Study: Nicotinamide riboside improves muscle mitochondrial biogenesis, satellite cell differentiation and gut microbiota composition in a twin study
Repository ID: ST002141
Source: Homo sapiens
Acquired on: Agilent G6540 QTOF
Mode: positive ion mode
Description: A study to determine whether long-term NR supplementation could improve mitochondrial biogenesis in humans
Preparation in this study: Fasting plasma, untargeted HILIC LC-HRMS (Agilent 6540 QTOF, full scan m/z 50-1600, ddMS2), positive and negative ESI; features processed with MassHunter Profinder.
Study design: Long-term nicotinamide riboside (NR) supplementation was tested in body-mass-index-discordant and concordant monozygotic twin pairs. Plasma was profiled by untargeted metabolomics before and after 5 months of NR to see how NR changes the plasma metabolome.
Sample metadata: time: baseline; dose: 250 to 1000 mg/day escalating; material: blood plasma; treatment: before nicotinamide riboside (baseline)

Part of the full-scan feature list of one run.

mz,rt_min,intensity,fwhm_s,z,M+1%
551.270,0.46,5.6e3,2,-,-
99.044,0.46,5.4e3,2,-,-
475.297,0.46,5.4e3,4,1,43
619.495,0.46,4.7e3,2,1,41
617.476,0.46,4.3e3,3,-,-
401.268,0.46,4.3e3,2,-,-
591.461,0.46,3.6e3,3,-,-
523.435,0.46,3.5e3,3,-,-
342.193,0.46,3.5e3,2,-,-
397.237,0.46,3.4e3,2,1,40
214.181,0.46,3.3e3,2,-,-
354.336,0.46,3.3e3,2,-,-
635.466,0.46,3.1e3,2,-,-
623.228,0.46,2.8e3,2,-,-
870.435,0.46,2.8e3,2,-,-
242.176,0.46,2.7e3,2,-,-
466.245,0.46,2.6e3,2,-,-
492.322,0.46,2.5e3,2,-,-
347.172,0.46,2.4e3,3,-,-
549.447,0.46,2.3e3,3,-,-
286.145,0.47,3.1e5,2,1,18
320.171,0.47,9.5e4,2,1,17
198.186,0.47,2.0e4,3,1,15
521.420,0.47,1.3e4,2,1,29
468.389,0.47,8.9e3,3,-,-
424.363,0.47,8.9e3,3,1,30
295.227,0.47,8.3e3,3,-,-
556.297,0.47,6.8e3,2,-,-
380.337,0.47,6.6e3,4,1,30
297.243,0.47,5.9e3,4,1,23
496.275,0.47,5.6e3,2,-,-
469.390,0.47,4.7e3,3,-,-
417.228,0.47,4.4e3,2,-,-
303.145,0.47,4.2e3,3,-,-
519.405,0.47,3.9e3,2,1,47
201.055,0.47,3.7e3,2,-,-
313.238,0.47,3.6e3,3,-,-
639.530,0.47,3.5e3,2,-,-
641.546,0.47,3.5e3,2,-,-
330.265,0.47,3.0e3,2,-,-
300.289,0.47,3.0e3,2,-,-
541.294,0.47,2.8e3,2,-,-
277.216,0.47,2.1e3,2,-,-
415.212,0.48,4.0e4,2,-,-
432.239,0.48,1.9e4,2,1,24
324.202,0.48,8.7e3,2,-,-
315.195,0.48,7.4e3,2,-,-
158.154,0.48,6.4e3,9,-,-
512.415,0.48,6.3e3,3,1,29
242.034,0.48,5.8e3,2,-,-
556.442,0.48,4.7e3,4,-,-
628.352,0.48,4.5e3,2,-,-
672.379,0.48,4.3e3,2,-,-
302.139,0.48,3.3e3,2,-,-
540.301,0.48,3.3e3,2,-,-
417.337,0.48,2.8e3,3,-,-
293.211,0.48,2.2e3,3,-,-
207.159,0.49,1.0e5,2,1,12
387.194,0.49,8.4e4,2,1,21
224.186,0.49,1.8e4,2,-,-
131.106,0.49,1.3e4,2,-,-
200.165,0.49,1.2e4,2,-,-
73.064,0.49,1.0e4,2,-,-
431.315,0.49,8.6e3,2,-,-
109.101,0.49,8.3e3,2,-,-
448.220,0.49,3.2e3,2,-,-
182.058,0.50,2.1e4,2,-,-
338.181,0.50,1.1e4,2,-,-
406.208,0.50,5.5e3,2,-,-
470.258,0.50,4.5e3,2,-,-
315.135,0.50,3.9e3,3,-,-
551.154,0.50,3.8e3,2,-,-
514.286,0.51,8.4e4,2,1,23
655.317,0.51,1.4e4,2,1,30
165.031,0.51,1.1e4,2,-,-
762.413,0.51,6.8e3,2,-,-
136.112,0.51,5.4e3,13,1,16
512.270,0.51,3.6e3,5,-,-
198.128,0.51,3.1e3,13,-,-
336.321,0.51,2.4e3,10,-,-
266.160,0.52,3.6e4,2,1,15
249.133,0.52,3.3e4,2,1,13
140.107,0.52,6.9e3,2,-,-
536.269,0.52,3.6e3,2,-,-
452.213,0.53,4.1e3,2,-,-
284.331,0.53,3.4e3,2,-,-
111.117,0.53,3.0e3,3,-,-
354.101,0.53,3.0e3,2,-,-
666.335,0.53,2.9e3,4,1,40
301.119,0.53,2.1e3,4,-,-
840.423,0.53,2.1e3,4,-,-
357.279,0.54,1.6e4,2,-,-
277.097,0.54,5.9e3,2,-,-
396.223,0.54,5.5e3,2,-,-
211.144,0.54,4.4e3,3,-,-
355.263,0.54,3.4e3,4,1,30
796.397,0.54,2.5e3,3,1,63
898.462,0.54,2.2e3,4,1,49
195.088,0.55,8.1e4,2,1,9
193.143,0.55,3.5e3,4,-,-
164.020,0.55,3.4e3,2,-,-
289.119,0.55,3.0e3,4,-,-
1028.527,0.55,2.8e3,2,1,46
198.053,0.56,4.7e4,2,-,-
181.026,0.56,2.9e4,2,-,-
363.218,0.56,8.4e3,2,-,-
197.129,0.56,8.0e3,2,-,-
225.064,0.56,7.9e3,2,-,-
146.064,0.57,1.3e4,2,-,-
202.087,0.57,1.1e4,2,-,-
593.333,0.57,7.0e3,2,-,-
156.102,0.57,6.1e3,2,-,-
595.348,0.58,7.5e3,3,1,40
271.206,0.58,7.1e3,2,-,-
288.233,0.58,4.0e3,2,-,-
442.162,0.58,2.1e3,2,-,-
114.091,0.59,1.9e6,2,1,6
227.176,0.59,1.8e5,2,-,-
776.540,0.59,4.0e3,3,1,56
79.054,0.59,3.6e3,2,-,-
583.256,0.60,2.8e4,2,-,-
220.146,0.60,6.4e3,2,-,-
210.222,0.60,3.9e3,2,-,-
615.246,0.60,2.5e3,4,-,-
333.145,0.61,7.0e3,4,1,32
158.118,0.61,6.1e3,2,-,-
582.247,0.61,3.4e3,4,-,-
132.102,0.61,3.2e3,5,-,-
349.139,0.61,3.2e3,2,-,-
284.171,0.62,1.2e4,2,-,-
267.145,0.62,9.9e3,2,-,-
430.382,0.62,2.3e3,4,-,-
134.060,0.63,2.0e4,2,-,-
460.275,0.63,1.7e4,2,1,22
146.980,0.63,4.3e3,5,-,-
103.955,0.63,3.2e3,4,-,-
584.263,0.64,4.4e4,2,-,-
585.269,0.64,3.4e4,3,1,29
665.245,0.64,1.4e4,4,1,37
144.102,0.64,7.2e3,2,-,-
156.102,0.64,6.4e3,2,-,-
902.697,0.64,3.5e3,2,1,49
184.206,0.64,2.1e3,2,-,-
876.682,0.65,1.0e4,2,1,53
874.667,0.65,9.8e3,2,1,52
878.697,0.65,7.0e3,2,1,49
538.482,0.65,5.0e3,2,-,-
873.653,0.65,4.7e3,2,-,-
169.097,0.65,2.1e3,2,-,-
818.607,0.66,2.1e5,2,1,50
790.576,0.66,1.5e5,2,1,49
816.591,0.66,4.2e4,2,1,56
854.570,0.66,2.8e4,2,1,54
848.651,0.66,2.6e4,2,1,50
846.637,0.66,1.9e4,2,-,-
850.667,0.66,1.7e4,2,1,57
856.583,0.66,1.6e4,2,-,-
100.076,0.66,1.5e4,2,-,-
860.616,0.66,9.7e3,2,1,55
844.621,0.66,9.5e3,2,1,57
862.632,0.66,8.6e3,2,1,52
858.598,0.66,8.0e3,2,-,-
228.233,0.66,6.0e3,3,-,-
878.570,0.66,3.2e3,2,-,-
834.603,0.67,8.0e5,2,1,50
794.607,0.67,5.7e5,2,1,50
766.576,0.67,4.1e5,2,1,48
792.592,0.67,3.4e5,4,1,48
832.587,0.67,2.4e5,2,1,51
830.570,0.67,5.9e4,2,1,57
764.560,0.67,5.4e4,2,1,46
130.159,0.67,3.5e4,2,-,-
828.554,0.67,5.8e3,2,-,-
1584.175,0.67,3.5e3,2,-,-
170.154,0.67,3.0e3,4,-,-
806.570,0.68,2.7e6,2,1,50
808.583,0.68,1.3e6,2,1,40
810.601,0.68,1.1e6,2,1,44
769.594,0.68,1.3e5,2,1,70
1591.147,0.68,7.2e4,2,1,126
1576.164,0.68,2.5e4,2,1,69
1550.147,0.68,1.8e4,2,1,79
181.072,0.68,1.2e4,4,1,10
784.584,0.69,1.6e6,3,1,43
786.600,0.69,1.6e6,3,1,44
783.573,0.69,1.1e6,2,-,-
781.557,0.69,2.2e5,2,-,-
1564.130,0.69,1.1e5,2,1,93
742.573,0.69,8.5e4,2,1,40
426.357,0.69,2.0e4,2,1,27
1526.141,0.69,1.0e4,2,1,89
779.542,0.69,8.6e3,2,-,-
1524.133,0.69,5.7e3,2,1,89
740.557,0.69,4.6e3,2,1,53
716.557,0.69,4.0e3,3,1,30
1582.179,0.69,3.9e3,2,-,-
758.571,0.70,6.6e6,3,1,46
1516.135,0.70,3.6e5,2,1,91
756.555,0.70,3.6e5,2,1,44
1542.146,0.70,1.9e5,2,1,72
1540.132,0.70,1.3e5,2,1,91
1514.117,0.70,3.6e4,2,1,90
184.074,0.70,3.1e4,4,1,6
1539.119,0.70,2.7e4,2,-,-
1530.152,0.70,1.3e4,2,1,77
1502.132,0.70,1.0e4,2,1,88
718.571,0.70,6.5e3,4,1,47
125.000,0.70,5.4e3,3,-,-
1513.109,0.70,5.1e3,2,-,-
1500.128,0.70,3.7e3,2,1,112
732.555,0.71,2.0e5,2,1,40
730.540,0.71,1.2e5,2,1,45
706.539,0.71,4.0e4,2,1,39
195.123,0.71,3.3e4,3,1,11
1490.116,0.71,2.4e4,2,1,78
400.342,0.71,1.6e4,2,1,26
704.524,0.71,1.4e4,2,1,44
1488.101,0.71,1.3e4,2,1,81
720.558,0.71,9.0e3,2,1,36
398.327,0.71,4.7e3,2,-,-
212.149,0.71,4.4e3,4,-,-
1465.104,0.71,3.8e3,2,-,-
422.327,0.71,2.1e3,2,-,-
370.296,0.72,3.9e4,2,1,22
185.129,0.72,2.3e4,2,1,13
752.557,0.72,1.3e4,2,1,42
372.311,0.72,1.2e4,2,1,24
151.096,0.72,1.2e4,4,1,6
678.508,0.72,1.1e4,2,1,41
358.295,0.72,9.5e3,2,-,-
1508.108,0.72,5.3e3,2,1,91
392.280,0.72,4.5e3,2,-,-
1534.128,0.72,4.0e3,2,1,75
394.295,0.72,3.6e3,2,-,-
585.272,0.73,1.7e5,2,1,35
1342.837,0.73,3.3e4,2,1,80
750.544,0.73,2.6e4,3,1,43
724.528,0.73,1.9e4,3,1,36
368.280,0.73,1.6e4,2,1,23
749.534,0.73,9.7e3,2,-,-
1370.865,0.73,7.8e3,2,1,80
1366.834,0.73,7.6e3,2,1,83
316.213,0.73,5.7e3,2,-,-
583.255,0.73,5.2e3,2,1,49
820.609,0.73,4.0e3,5,1,46
1390.835,0.73,3.8e3,2,1,70
581.240,0.73,3.6e3,2,1,33
650.476,0.73,3.1e3,2,-,-
168.123,0.73,2.9e3,3,-,-
738.546,0.73,2.4e3,2,1,42
1482.093,0.73,2.2e3,3,1,75
184.170,0.74,1.3e4,2,-,-
356.280,0.74,1.2e4,3,1,22
114.091,0.74,7.9e3,7,-,-
726.541,0.74,6.8e3,3,1,44
722.513,0.74,5.1e3,2,1,43
174.149,0.74,4.2e3,2,-,-
172.133,0.74,2.6e3,2,-,-
797.532,0.74,2.5e3,8,-,-
344.280,0.75,3.3e4,2,1,21
764.525,0.75,1.5e4,2,1,52
366.264,0.75,5.1e3,3,1,28
136.112,0.75,4.9e3,4,1,11
342.264,0.76,3.5e4,3,1,20
774.575,0.76,1.3e4,4,1,43
740.523,0.76,6.5e3,3,1,33
700.526,0.76,2.7e3,4,1,52
138.128,0.77,6.1e3,3,-,-
358.284,0.77,3.0e3,2,-,-
330.263,0.78,5.5e3,4,-,-
340.249,0.79,5.0e3,4,1,23
438.379,0.80,4.7e3,155,-,-
716.526,0.80,2.9e3,4,-,-
332.262,0.81,2.4e3,3,-,-
316.249,0.82,1.6e5,4,1,18
153.066,0.82,4.6e4,4,1,9
328.248,0.82,3.0e4,4,1,20
394.353,0.82,4.2e3,44,-,-
663.453,0.82,3.1e3,19,1,52
140.143,0.83,1.3e4,3,1,13
146.081,0.83,4.2e3,2,-,-
338.342,0.84,1.4e4,34,-,-
136.039,0.84,3.4e3,2,-,-
174.149,0.85,5.2e4,3,1,9
284.170,0.85,1.7e4,2,-,-
267.144,0.85,9.7e3,2,-,-
144.982,0.85,8.4e3,18,-,-
338.232,0.85,4.4e3,5,1,28
314.233,0.86,6.6e4,4,1,17
190.144,0.86,4.6e3,2,-,-
146.980,0.86,4.3e3,18,1,8
172.133,0.86,3.7e3,2,-,-
303.236,0.86,3.3e3,4,-,-
158.154,0.87,3.3e3,19,-,-
284.295,0.87,3.1e3,19,-,-
116.071,0.87,2.7e3,2,-,-
124.112,0.88,4.2e3,2,-,-
228.196,0.88,3.6e3,18,-,-
198.128,0.88,3.4e3,37,-,-
601.265,0.88,3.3e3,5,1,32
103.955,0.88,2.6e3,16,-,-
184.170,0.89,5.9e4,3,1,14
160.097,0.89,2.2e4,3,-,-
312.217,0.89,1.6e4,3,1,22
339.345,0.89,3.4e3,34,1,35
412.285,0.90,6.6e3,2,1,30
303.220,0.90,2.3e3,2,-,-
811.669,0.92,5.4e4,5,1,52
448.306,0.92,7.7e3,3,1,27
156.138,0.92,5.2e3,2,-,-
371.328,0.92,2.1e3,3,-,-
809.652,0.93,1.0e4,5,1,56
799.667,0.93,5.3e3,5,1,46
787.659,0.93,5.2e3,5,-,-
797.652,0.93,3.2e3,5,1,51
129.102,0.93,2.6e3,4,-,-
807.632,0.93,2.1e3,5,-,-
288.217,0.94,1.4e5,3,1,17
785.653,0.94,2.1e4,5,-,-
783.636,0.94,7.4e3,5,1,55
125.107,0.94,2.7e3,11,-,-
416.339,0.94,2.2e3,5,1,33
414.322,0.94,2.1e3,4,1,35
310.202,0.95,4.3e4,4,1,20
276.198,0.95,2.7e3,5,-,-
757.621,0.96,1.6e4,6,-,-
150.058,0.96,1.4e4,2,1,8
922.010,0.96,6.8e3,18,1,27
190.144,0.96,5.9e3,2,1,12
759.630,0.96,5.6e3,5,-,-
86.060,0.96,4.8e3,2,-,-
350.326,0.96,2.6e3,19,-,-
172.134,0.96,2.3e3,3,-,-
781.620,0.96,2.2e3,6,-,-
116.107,0.97,7.2e3,3,-,-
755.605,0.97,2.3e3,5,1,65
412.304,0.97,2.2e3,3,1,43
666.333,0.98,2.0e4,3,1,36
342.185,0.98,3.5e3,3,-,-
202.181,0.98,2.8e3,3,-,-
121.051,0.99,6.7e3,17,-,-
408.368,0.99,2.9e3,43,-,-
241.093,0.99,2.2e3,2,-,-
729.591,1.00,5.7e4,5,1,46
731.604,1.00,2.0e4,5,1,40
727.575,1.00,9.5e3,5,1,45
388.306,1.00,5.5e3,3,1,26
343.295,1.00,4.2e3,3,-,-
482.405,1.00,4.0e3,46,-,-
717.590,1.01,6.2e3,5,1,41
386.290,1.01,4.5e3,4,1,30
725.557,1.01,3.6e3,7,1,39
496.421,1.01,2.4e3,33,-,-
715.574,1.02,3.9e3,6,1,48
184.073,1.03,3.6e3,8,-,-
703.576,1.04,2.6e5,6,1,39
741.530,1.04,2.3e3,6,1,46
1404.125,1.04,2.2e3,4,1,86
286.202,1.05,1.2e5,4,1,16
61.039,1.05,3.1e4,3,-,-
121.072,1.05,6.0e3,3,-,-
701.561,1.06,1.4e5,5,1,41
706.587,1.06,3.9e3,7,-,-
180.066,1.06,2.7e3,3,-,-
689.560,1.07,2.4e4,5,1,45
418.207,1.07,3.5e3,2,-,-
687.543,1.08,2.7e3,5,1,46
675.544,1.09,8.9e4,4,1,38
673.528,1.09,1.9e4,4,1,38
360.274,1.11,4.4e3,3,1,30
661.528,1.11,2.8e3,4,1,47
432.311,1.12,7.8e3,4,1,32
220.118,1.12,4.7e3,3,-,-
142.123,1.12,3.6e3,6,-,-
414.300,1.12,2.8e3,4,-,-
647.512,1.13,8.4e3,4,1,36
450.321,1.13,6.8e3,4,1,28
494.358,1.13,3.9e3,3,1,28
144.982,1.14,6.8e3,17,1,9
120.065,1.14,3.1e3,4,-,-
645.495,1.14,2.2e3,4,1,34
139.050,1.15,6.1e3,3,-,-
260.186,1.17,2.8e4,3,1,18
192.160,1.17,2.4e4,3,1,10
508.375,1.17,4.9e3,4,1,27
568.340,1.20,1.2e4,4,1,36
570.353,1.20,4.1e3,4,1,30
506.360,1.20,3.4e3,5,1,33
544.340,1.21,4.2e4,4,1,28
546.354,1.22,1.7e4,4,1,30
380.337,1.22,2.3e3,75,-,-
524.372,1.23,1.9e5,4,1,26
1047.734,1.23,2.5e3,3,1,43
480.345,1.24,5.1e4,4,1,29
1045.719,1.24,4.0e3,3,1,54
522.356,1.25,2.1e5,4,1,26
542.324,1.26,9.1e3,4,1,35
1043.702,1.26,3.1e3,4,1,65
510.356,1.27,1.4e4,4,1,33
592.470,1.27,4.7e3,4,1,39
